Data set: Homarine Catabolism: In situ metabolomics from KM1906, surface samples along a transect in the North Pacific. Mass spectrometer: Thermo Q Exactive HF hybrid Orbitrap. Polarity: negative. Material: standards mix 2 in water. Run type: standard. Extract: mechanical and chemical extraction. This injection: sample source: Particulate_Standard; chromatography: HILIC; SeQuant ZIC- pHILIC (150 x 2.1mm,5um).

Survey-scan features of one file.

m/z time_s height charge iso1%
467.943 693 8.0e4 - -
227.201 694 7.6e4 - -
210.931 694 6.1e4 - -
227.057 694 5.1e4 - -
113.060 694 4.8e4 - -
114.935 695 1.2e5 - -
286.912 695 9.1e4 - -
134.046 695 8.0e4 - -
339.904 695 7.1e4 - -
358.880 697 9.6e4 - -
682.128 697 6.5e4 - -
185.045 698 2.4e5 - -
299.035 698 1.6e5 - -
243.987 698 7.6e4 - -
333.970 698 7.2e4 - -
212.235 698 6.9e4 - -
311.988 699 3.8e5 1 17
158.016 699 5.2e4 - -
145.051 700 2.6e5 - -
133.051 700 1.3e5 - -
283.980 700 1.0e5 - -
61.027 700 5.5e4 - -
140.018 701 2.4e5 - -
79.956 701 1.2e5 - -
110.035 701 1.1e5 - -
227.057 701 5.6e4 - -
178.015 702 1.4e5 - -
169.520 702 9.4e4 - -
204.059 702 9.1e4 - -
389.966 703 2.7e5 - -
206.163 703 6.3e4 - -
82.040 704 1.2e5 - -
166.956 704 9.1e4 - -
124.037 704 4.9e4 - -
145.051 705 4.0e5 - -
65.013 705 3.0e5 - -
61.998 705 2.2e5 - -
111.055 705 1.3e5 - -
514.015 705 7.9e4 - -
339.904 705 6.0e4 - -
340.050 705 3.8e5 - -
249.977 705 1.9e5 - -
212.132 705 1.5e5 - -
157.011 705 1.1e5 - -
216.921 705 1.0e5 - -
267.993 705 6.7e4 - -
135.035 705 5.9e4 - -
175.061 706 2.9e5 - -
136.936 706 1.2e5 - -
473.283 706 9.3e4 - -
102.055 707 8.7e4 - -
320.895 707 6.5e4 - -
148.112 708 1.1e5 - -
128.034 708 5.8e4 - -
234.921 709 2.4e5 - -
134.972 709 1.9e5 - -
93.019 709 9.5e4 - -
436.857 709 7.6e4 - -
205.071 709 7.5e4 - -
151.039 709 7.4e4 - -
198.953 709 7.4e4 - -
111.936 709 6.1e4 - -
63.961 709 5.6e4 - -
210.059 710 3.9e5 - -
148.051 710 3.3e5 - -
120.056 710 3.3e5 - -
131.035 710 3.2e5 - -
130.040 710 3.2e5 - -
134.035 710 3.1e5 - -
171.067 710 2.9e5 - -
141.000 710 2.7e5 - -
150.066 710 2.3e5 - -
123.055 710 2.3e5 - -
133.051 710 2.3e5 - -
228.931 710 2.2e5 - -
107.024 710 1.9e5 - -
189.077 710 1.6e5 - -
267.048 710 1.6e5 - -
110.035 710 1.6e5 - -
177.077 710 1.5e5 - -
121.040 710 1.4e5 - -
198.078 710 1.2e5 - -
114.018 710 1.0e5 - -
94.029 710 1.0e5 - -
233.924 711 3.7e5 - -
162.959 711 2.9e5 - -
234.932 711 2.4e5 - -
184.937 711 1.6e5 - -
144.974 711 8.8e4 - -
110.984 712 7.9e4 - -
283.630 712 6.2e4 - -
370.869 713 1.7e5 1 33
298.914 713 1.2e5 - -
224.930 713 9.7e4 - -
143.070 713 7.1e4 - -
156.943 714 3.1e5 - -
122.966 714 2.1e5 - -
156.954 714 1.7e5 - -
322.886 714 6.9e4 - -
132.029 715 1.3e5 - -
300.904 715 1.1e5 - -
294.904 715 8.7e4 - -
135.970 715 7.9e4 - -
112.998 715 7.7e4 - -
474.843 715 5.8e4 - -
72.008 715 5.0e4 - -
91.980 715 4.9e4 - -
293.891 716 1.5e5 - -
211.911 716 1.4e5 - -
212.236 716 9.2e4 - -
256.914 716 5.8e4 - -
109.941 717 1.4e5 - -
212.017 717 1.3e5 - -
87.008 717 1.1e5 - -
195.939 717 8.2e4 - -
112.984 717 6.4e4 - -
120.056 718 4.1e5 - -
81.045 718 4.1e5 - -
122.035 718 3.9e5 - -
163.062 718 3.9e5 - -
105.045 718 3.8e5 - -
82.029 718 3.8e5 - -
121.051 718 3.7e5 - -
82.040 718 3.2e5 - -
171.067 718 2.8e5 - -
95.024 718 2.8e5 - -
118.040 718 2.7e5 - -
111.055 718 2.2e5 - -
86.024 718 1.8e5 - -
93.008 718 1.4e5 - -
111.019 718 1.0e5 - -
116.034 718 6.7e4 - -
242.176 719 7.1e4 - -
391.908 719 7.0e4 - -
227.057 719 5.9e4 - -
198.954 720 9.0e4 - -
134.046 721 9.4e4 - -
252.955 721 6.9e4 - -
314.931 721 6.3e4 - -
294.888 722 8.7e4 - -
214.970 722 7.2e4 - -
513.122 723 8.1e4 - -
344.971 723 1.1e5 - -
404.938 723 1.0e5 - -
111.936 723 9.1e4 - -
276.931 723 5.6e4 - -
326.961 724 2.8e5 - -
212.962 724 1.2e5 - -
422.949 724 9.2e4 - -
114.935 724 9.0e4 - -
88.987 724 7.2e4 - -
203.056 724 5.9e4 - -
132.056 725 3.2e5 - -
130.040 725 9.7e4 - -
192.911 725 7.3e4 - -
61.001 726 3.3e5 - -
580.046 726 3.2e5 - -
248.984 726 2.0e5 - -
192.988 726 1.9e5 - -
414.876 726 9.8e4 - -
228.070 727 1.0e5 - -
311.169 727 9.9e4 - -
339.904 727 6.7e4 - -
335.902 727 5.8e4 - -
278.528 728 9.9e4 - -
206.163 728 7.8e4 - -
107.024 728 7.2e4 - -
290.984 729 2.9e5 - -
178.993 729 1.3e5 - -
210.931 729 7.5e4 - -
148.051 730 1.1e5 - -
113.023 730 7.4e4 - -
123.971 730 6.7e4 - -
139.000 731 4.2e5 - -
124.039 732 5.5e4 - -
368.962 733 2.0e5 - -
117.041 733 1.6e5 - -
227.069 733 1.4e5 - -
459.136 734 1.6e5 - -
229.971 734 1.3e5 - -
221.066 735 1.4e5 - -
157.011 735 1.1e5 - -
117.927 736 1.3e5 - -
116.691 736 1.0e5 - -
143.034 736 9.8e4 - -
116.994 736 1.2e5 - -
114.935 736 1.1e5 - -
107.024 736 1.1e5 - -
117.346 736 1.0e5 - -
129.018 737 1.3e5 - -
419.940 737 1.2e5 - -
473.283 737 9.2e4 - -
189.979 738 3.2e5 - -
650.038 738 1.2e5 - -
139.937 738 1.1e5 - -
116.951 738 9.3e4 - -
132.029 739 7.9e4 - -
341.962 739 7.6e4 - -
215.009 739 7.4e4 - -
190.972 739 5.6e4 - -
